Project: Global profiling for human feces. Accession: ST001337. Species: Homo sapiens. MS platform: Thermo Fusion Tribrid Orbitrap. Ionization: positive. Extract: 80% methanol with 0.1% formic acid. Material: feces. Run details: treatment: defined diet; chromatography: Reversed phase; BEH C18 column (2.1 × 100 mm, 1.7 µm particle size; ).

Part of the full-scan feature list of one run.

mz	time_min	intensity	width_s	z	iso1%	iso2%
474.3579	7.95	1.2e5	6	-	-	-
480.8011	7.95	1.2e5	4	-	-	-
357.1808	7.97	3.1e5	7	1	24	-
591.3179	7.97	1.3e5	5	-	-	-
317.1744	7.97	8.2e4	5	-	-	-
275.1753	7.99	1.3e6	6	1	17	-
196.0968	7.99	1.2e6	6	1	11	-
150.0915	7.99	1.1e6	7	1	10	-
641.3548	7.99	9.8e5	4	1	38	-
343.1627	7.99	9.0e5	7	1	16	-
136.0758	7.99	8.7e5	7	-	-	-
178.0863	7.99	5.9e5	7	-	-	-
200.5808	7.99	4.1e5	6	2	19	-
322.1785	7.99	2.6e5	5	-	-	-
261.1597	7.99	2.1e5	5	-	-	-
180.0676	7.99	1.8e5	6	-	-	-
317.1495	7.99	1.8e5	6	-	-	-
359.1280	7.99	1.4e5	6	-	-	-
175.0754	7.99	1.4e5	6	-	-	-
375.1003	7.99	1.2e5	5	-	-	-
233.1648	7.99	1.0e5	6	-	-	-
416.1268	7.99	9.6e4	5	-	-	-
80.2948	7.99	9.6e4	5	-	-	-
134.0966	7.99	7.8e4	8	-	-	-
672.4093	8.01	3.2e5	8	2	60	-
189.0728	8.01	2.8e5	7	-	-	-
359.1367	8.01	2.0e5	7	-	-	-
655.3829	8.01	1.3e5	7	2	56	-
381.2019	8.01	8.6e4	7	-	-	-
430.3316	8.03	7.5e5	7	1	30	-
448.3422	8.03	1.5e5	8	-	-	-
420.2282	8.03	1.1e5	8	-	-	-
139.1119	8.05	1.2e6	8	-	-	-
157.1224	8.05	9.7e5	6	1	10	-
111.1170	8.05	3.6e5	6	-	-	-
267.1227	8.05	3.1e5	7	-	-	-
348.1441	8.05	2.4e5	6	-	-	-
663.8960	8.05	1.6e5	7	2	81	-
327.2164	8.05	9.9e4	6	-	-	-
291.1703	8.07	8.0e5	6	1	16	-
